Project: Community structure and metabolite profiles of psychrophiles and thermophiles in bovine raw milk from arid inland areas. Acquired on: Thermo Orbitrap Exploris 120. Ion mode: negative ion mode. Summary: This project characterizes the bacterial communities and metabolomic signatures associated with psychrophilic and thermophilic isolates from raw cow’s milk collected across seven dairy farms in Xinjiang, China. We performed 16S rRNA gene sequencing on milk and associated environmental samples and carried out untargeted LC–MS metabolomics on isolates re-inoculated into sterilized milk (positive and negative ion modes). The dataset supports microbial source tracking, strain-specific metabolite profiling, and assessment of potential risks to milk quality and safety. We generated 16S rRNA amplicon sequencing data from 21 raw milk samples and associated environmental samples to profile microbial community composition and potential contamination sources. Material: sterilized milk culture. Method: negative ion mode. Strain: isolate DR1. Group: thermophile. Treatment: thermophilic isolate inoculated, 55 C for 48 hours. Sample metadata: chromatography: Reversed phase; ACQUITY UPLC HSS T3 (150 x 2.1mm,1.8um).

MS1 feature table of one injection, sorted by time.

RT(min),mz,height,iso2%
1.99,114.9345,7.4e4,-
1.99,181.0149,1.9e4,-
2.00,125.0249,2.5e4,-
2.00,140.9866,2.1e4,-
2.00,323.1106,2.4e5,-
2.00,124.0409,4.0e4,-
2.00,521.2371,1.8e4,-
2.00,488.0764,1.6e4,-
2.00,208.0550,1.5e4,-
2.01,117.9291,1.7e5,-
2.01,299.0918,8.7e4,-
2.01,343.0371,6.8e4,-
2.01,260.1147,3.6e4,-
2.01,435.1714,3.5e4,-
2.01,194.9177,3.3e4,-
2.01,362.0417,1.8e4,-
2.01,173.0560,1.6e4,-
2.02,196.9107,6.7e4,-
2.02,358.0458,2.5e4,-
2.02,398.9868,2.0e4,-
2.02,512.9677,1.5e4,-
2.03,111.0204,6.4e4,-
2.03,196.9041,2.4e5,-
2.03,118.9273,4.8e4,-
2.03,194.8947,3.1e4,-
2.04,128.0358,4.4e4,-
2.04,294.8320,2.4e4,-
2.04,337.7977,1.5e4,-
2.06,194.9175,3.2e4,-
2.06,129.0562,1.1e5,-
2.06,101.0249,1.1e5,-
2.09,194.8973,2.2e4,-
2.09,117.9291,1.3e5,-
2.10,334.7987,1.5e4,-
2.13,130.9841,3.8e4,-
2.14,111.0204,5.6e4,-
2.15,112.9860,8.2e4,-
2.18,112.9861,8.3e4,-
2.23,111.0204,6.0e4,-
2.25,117.9291,1.2e5,-
